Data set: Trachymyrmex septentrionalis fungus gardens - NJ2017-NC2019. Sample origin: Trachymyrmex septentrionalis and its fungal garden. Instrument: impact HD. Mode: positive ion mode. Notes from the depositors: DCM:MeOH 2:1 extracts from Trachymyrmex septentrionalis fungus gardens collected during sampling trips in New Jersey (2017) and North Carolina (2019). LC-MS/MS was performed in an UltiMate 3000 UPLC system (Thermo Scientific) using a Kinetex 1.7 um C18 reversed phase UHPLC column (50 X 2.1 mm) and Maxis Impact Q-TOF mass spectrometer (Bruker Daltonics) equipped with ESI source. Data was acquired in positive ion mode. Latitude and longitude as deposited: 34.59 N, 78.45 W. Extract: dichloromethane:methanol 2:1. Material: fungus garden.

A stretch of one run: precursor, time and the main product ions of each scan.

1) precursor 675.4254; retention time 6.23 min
33-100%: 184.0537	357.1942	358.1989	675.4199 | 8-33%: 247.1140	323.1900	329.1627	339.1875	341.1989	355.1772	359.2055	375.2041	657.4146	673.4130 | 0-8%: 109.0740	133.0775	135.0554	151.0911	311.1829	313.2023	313.2608	315.0858	315.1451	321.1665	331.2116	340.1855	346.1023	347.1130	347.2101	361.0917	361.1903	373.1911	376.2149	381.1189	509.3217	672.4229

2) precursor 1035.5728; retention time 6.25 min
33-100%: 259.1545	969.5770	1002.5701	1003.5767	1035.5686 | 8-33%: 260.1609	301.0764	341.1073	357.1949	359.1349	459.2192	489.2104	528.2687	561.2650	562.2719	593.2783	594.2744	637.3020	693.3594	694.3661	732.4254	733.4348	750.4084	766.4383	936.5828	970.5797	971.5844	1004.5765 | 0-8%: 337.1701	545.2815	638.3001	676.3585	748.4233	767.4202	937.5900	1033.6553

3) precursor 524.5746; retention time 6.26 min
33-100%: 268.2870	296.3199	522.5947	524.5739 | 8-33%: 297.3248	506.5632 | 0-8%: 269.2903	272.2801	282.3034	300.3164	507.5676

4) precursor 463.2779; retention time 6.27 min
33-100%: 355.2156	463.2777 | 0-8%: 81.0379	95.0571	107.0585	109.0724	121.0772	131.0216	140.0482	157.0773	168.0427	177.0345	356.2181	461.2920	461.3262

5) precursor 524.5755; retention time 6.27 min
33-100%: 268.2873	296.3199	522.5942	524.5734 | 8-33%: 269.2905	297.3229	506.5635 | 0-8%: 300.3149	507.5640

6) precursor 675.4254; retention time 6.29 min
33-100%: 357.1950	675.4242 | 8-33%: 184.0521	313.0711	315.1450	329.1634	331.0855	339.1844	341.1986	346.1065	347.1114	358.2005	375.2056	673.4164 | 0-8%: 133.0766	161.1097	201.1449	249.0956	303.0915	305.1024	321.1719	323.1845	330.1648	345.0927	347.2093	355.1796	359.2085	373.1865	672.3852	672.4498	672.5204

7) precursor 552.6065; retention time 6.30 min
33-100%: 296.3204	552.6065 | 8-33%: 297.3236	300.3151	534.5967 | 0-8%: 282.3017	535.5997	550.6268

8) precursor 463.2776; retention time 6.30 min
33-100%: 355.2165	463.2780 | 8-33%: 140.0471	168.0445	356.2202 | 0-8%: 69.0369	81.0373	97.0740	105.0438	109.0739	119.0607	123.0897	133.0751	137.1057	145.0069	147.0957	149.1087	152.0527	161.1094	163.1256	165.0677	173.1123	177.0353	191.0898	207.0823	373.2266	379.3287	460.3495	461.2978	461.3513	461.4415

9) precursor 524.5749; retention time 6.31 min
33-100%: 522.5945	524.5749 | 8-33%: 268.2870	296.3209 | 0-8%: 211.0779	269.2895	272.2804	297.3233	300.3159	506.5641	507.5653

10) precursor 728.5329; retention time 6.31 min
33-100%: 167.1231	259.1907	260.2237	276.2196	294.2318	548.4666	549.4698 | 8-33%: 93.0409	94.0357	168.1255	184.0526	243.1962	247.1937	261.2109	264.2184	272.2449	277.2083	278.2354	295.2376	331.0706	336.2821	348.2827	364.3106	514.4592	530.4520	531.4523	532.4724	534.4822	550.4761	725.4839 | 0-8%: 119.0598	131.0612	145.0786	149.1127	254.2336	258.2081

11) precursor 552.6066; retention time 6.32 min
33-100%: 296.3195	552.6063 | 8-33%: 297.3237 | 0-8%: 282.3038	300.3152	534.5952	535.5979	550.6218

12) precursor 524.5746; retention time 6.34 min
33-100%: 268.2870	522.5950	524.5738 | 8-33%: 296.3200	506.5628 | 0-8%: 211.0788	269.2896	272.2817	297.3234	300.3135	507.5642

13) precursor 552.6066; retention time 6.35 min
33-100%: 296.3205	552.6066 | 8-33%: 297.3233 | 0-8%: 282.3028	300.3157	534.5964	535.6000	550.6281

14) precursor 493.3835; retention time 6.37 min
33-100%: 355.2166	493.3839 | 0-8%: 123.0563	123.0944	139.0195	140.0457	147.0930	165.0712	171.0955	240.2500	268.2893	296.3176	356.2178	451.3167	453.2865	479.5385	490.3592	491.3189	491.3596

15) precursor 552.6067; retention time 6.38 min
33-100%: 296.3198	552.6058 | 8-33%: 297.3228	534.5956 | 0-8%: 300.3142	535.5981	550.6263

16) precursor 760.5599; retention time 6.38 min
33-100%: 126.0656	138.0672	184.0533	272.2451	273.2094	274.2400	290.2366	308.2475	429.3646	580.4907 | 8-33%: 95.0561	105.0422	119.0582	131.0612	145.0788	156.0795	243.1954	257.2135	260.2274	261.2115	273.2502	275.2253	278.2355	291.2244	291.2404	292.2478	392.3080	411.3556	436.3346	528.4731	546.4865	547.4907	548.5007	562.4853	581.4944	603.5358

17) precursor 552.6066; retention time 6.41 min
33-100%: 296.3199	552.6061 | 8-33%: 297.3234	534.5954 | 0-8%: 300.3143	535.6002	550.6261

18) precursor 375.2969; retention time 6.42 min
33-100%: 157.0796	195.0989	209.1152	223.1307	235.1328	249.1489	250.1574	251.1628	375.2966 | 8-33%: 69.0369	83.0553	155.0648	169.0796	181.0818	182.0887	193.0811	194.0889	196.1032	197.1131	207.0998	208.1089	210.1216	211.1302	212.1319	221.1129	222.1202	234.1237	236.1374	247.1340	252.1718	263.1668 | 0-8%: 107.0585	135.0947	158.0811	199.1343	305.2137

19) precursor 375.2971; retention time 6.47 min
33-100%: 157.0782	195.0977	209.1159	235.1313	249.1497	250.1562	251.1642	375.2970 | 8-33%: 69.0364	155.0621	182.0914	194.0933	196.1068	197.1150	207.0972	208.1065	210.1202	211.1323	220.1075	221.1174	222.1249	223.1317	234.1237	236.1375	252.1685 | 0-8%: 81.0389	95.0561	142.0565	159.0962	179.0655	193.0834	212.1341	224.1379	248.1408	291.1987	305.2133

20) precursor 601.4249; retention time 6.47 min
33-100%: 173.1114	255.1973	301.2050 | 8-33%: 107.0585	133.0771	147.0940	193.1024	199.1298	245.1392	256.2000	302.2069	329.2588 | 0-8%: 105.0423	109.0746	121.0745	123.0921	131.0624	134.0807	135.0927	159.0954	185.1129	237.2057

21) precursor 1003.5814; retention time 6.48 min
33-100%: 937.5860	970.5834	971.5902	1003.5818 | 8-33%: 259.1554	260.1595	515.2562	529.2746	677.3676	693.3582	694.3715	733.4288	734.4344	938.5908	939.5969	972.5953 | 0-8%: 195.0454	271.1020	399.2013	443.2381	459.2250	489.2421	500.3316	530.2809	663.3514	678.3812	692.3642	695.3836	709.3596	732.4259	735.4464	750.4352	914.5139	968.5865	973.6131	1001.5682

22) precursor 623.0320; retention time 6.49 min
33-100%: 477.9848	540.0045	623.0319 | 8-33%: 331.9454	393.9641	413.9703	415.9673	455.9839	475.9897	541.0067	558.0153 | 0-8%: 269.9235	287.9352	289.9308	290.9157	351.9511	353.9466	373.9576	395.9621	457.9791	478.9810

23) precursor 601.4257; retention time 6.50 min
33-100%: 173.1124	255.1974	301.2050 | 8-33%: 107.0574	109.0741	123.0906	133.0766	147.0946	174.1148	185.1127	193.1041	199.1293	245.1373	256.2018	302.2057	329.2586 | 0-8%: 121.0759	135.0905	139.0885	159.0932	171.0967	194.1088	213.1456	246.1402	253.1852	283.1911	299.1879	598.4604	599.4296	601.4332

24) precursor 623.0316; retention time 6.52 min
33-100%: 477.9856	540.0048	623.0320 | 8-33%: 331.9440	351.9510	393.9632	413.9711	415.9670	455.9825	475.9890	541.0072	558.0154 | 0-8%: 125.9655	269.9245	287.9359	289.9308	290.9165	291.9263	311.9365	333.9409	352.9355	353.9487	373.9574	391.9683	395.9607	457.9806	478.9823

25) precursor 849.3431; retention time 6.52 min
33-100%: 303.0889	849.3428 | 8-33%: 288.1017	304.0906 | 0-8%: 169.0052	170.0114	184.0527	255.0873	289.1048	321.0975	847.5831

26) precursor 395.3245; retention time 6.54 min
33-100%: 69.0367	83.0542	109.0735	143.0619	145.0777	157.0791	159.0953	169.0794	171.0965	183.0969	185.1133	197.1129	199.1302	211.1311	213.1461	225.1477	251.1651	253.1813	293.2145	377.3108 | 8-33%: 81.0375	95.0556	107.0571	121.0748	155.0638	161.1113	195.1002	209.1129	212.1364	223.1319	237.1470	252.1715	269.1772	311.2237	375.2975	395.3236

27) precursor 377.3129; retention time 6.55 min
33-100%: 157.0792	159.0945	377.3125 | 8-33%: 149.1095	158.0838	171.0965	197.1149	237.1481	251.1647	252.1721	253.1806 | 0-8%: 81.0391	83.0543	93.0399	109.0757	121.0751	135.0904	142.0533	155.0645	160.0973	183.0970	195.0977	211.1299	223.1317	250.1548

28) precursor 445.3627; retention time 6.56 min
33-100%: 442.3717 | 8-33%: 95.0562	109.0740	111.0909	121.0743	131.0596	135.0923	145.0783	147.0937	159.0950	161.1094	173.1123	199.1300	288.2297	381.3477	399.3528	409.3425	427.3554	443.3730	445.3633 | 0-8%: 83.0548	93.0392	123.0898	137.1096	149.1121	175.1275	177.1057	190.1472	191.1601	192.1631	213.1470	233.1765	269.1731	287.2243	382.3448	410.3387

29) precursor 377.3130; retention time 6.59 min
33-100%: 157.0793	159.0949	377.3120 | 8-33%: 93.0387	149.1107	158.0827	171.0966	252.1739	293.2130	375.2979 | 0-8%: 69.0360	81.0385	105.0425	107.0591	109.0724	121.0743	123.0910	129.0448	131.0583	142.0530	143.0622	145.0770	155.0644	160.1035	169.0808	183.0956	184.1013	197.1137	199.1306	223.1307	225.1473	251.1636	253.1814

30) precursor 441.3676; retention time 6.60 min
33-100%: 441.3680 | 8-33%: 135.0923	149.0733	287.2252 | 0-8%: 95.0557	107.0582	109.0736	119.0590	121.0752	123.0911	133.0777	137.1084	147.0942	149.1092	159.0956	161.1109	163.0894	163.1266	173.1120	175.1280	177.1433	179.1243	187.1307	189.1445	191.1603	205.1766	215.1628	231.1586	233.1738	234.1795	235.1542	261.2103	269.2110	288.2281	405.3435	423.3567

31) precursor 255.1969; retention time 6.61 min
33-100%: 131.0610	143.0629	173.1118	185.1134 | 8-33%: 128.0368	129.0449	174.1163 | 0-8%: 91.0244	116.0361	141.0460	144.0680	156.0668	157.0788	159.0950	170.0881	171.0951	183.0953	186.1168	197.1119	199.1261

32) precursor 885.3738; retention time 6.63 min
33-100%: 119.0593	689.2460	767.2919	807.3236	885.3734 | 8-33%: 377.0467	441.3665	495.1288	575.2631	649.2120	650.2152	690.2505	768.2974	808.3286 | 0-8%: 91.0247	120.0627	442.3717	455.0979	515.2431	531.1366	571.1655	572.1688	576.2656	611.1974	651.2163	691.2543	729.2781	730.2787	769.3032	809.3315	883.5846

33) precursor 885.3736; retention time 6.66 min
33-100%: 119.0596	767.2945	807.3246	885.3718 | 8-33%: 495.1313	571.1670	575.2645	649.2117	650.2173	689.2438	690.2484	729.2737	768.2947	808.3265 | 0-8%: 91.0244	120.0614	377.0470	455.1001	515.2426	531.1321	572.1646	573.1782	576.2657	611.1951	691.2513	730.2879	769.2973	809.3314	883.5822

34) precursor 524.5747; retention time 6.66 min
33-100%: 296.3195	522.5952	524.5740 | 8-33%: 268.2869	297.3229	506.5619	521.4136	522.4163 | 0-8%: 269.2899	272.2816	300.3129	507.5663	521.3659

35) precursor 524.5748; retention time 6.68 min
33-100%: 268.2872	296.3200	522.5947	524.5746 | 8-33%: 297.3230	506.5624	521.4150 | 0-8%: 269.2894	272.2828	300.3154	507.5651	521.3596	522.4173

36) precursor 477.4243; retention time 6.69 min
33-100%: 475.4089	477.4244 | 8-33%: 138.0318 | 0-8%: 95.0179	109.0735	125.0338	135.0926	149.1109	179.0840	475.2607	475.3066	475.3430

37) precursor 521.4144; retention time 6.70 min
33-100%: 268.2867	296.3195	521.4156 | 8-33%: 269.2900	270.3006	272.2830	297.3228	300.3139	506.5620 | 0-8%: 507.5667	518.3568	519.3585	519.3961

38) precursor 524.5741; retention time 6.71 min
33-100%: 268.2870	522.5947	524.5745 | 8-33%: 269.2909	296.3201	506.5641	521.4128 | 0-8%: 272.2826	297.3228	507.5676	522.4176

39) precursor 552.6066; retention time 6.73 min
33-100%: 296.3200	552.6060 | 8-33%: 297.3237	534.5954 | 0-8%: 282.3024	300.3154	535.5987	550.6257

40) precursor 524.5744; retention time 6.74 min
33-100%: 268.2871	296.3201	522.5943	524.5739 | 8-33%: 297.3226	506.5621 | 0-8%: 269.2913	300.3147	490.4941	507.5663
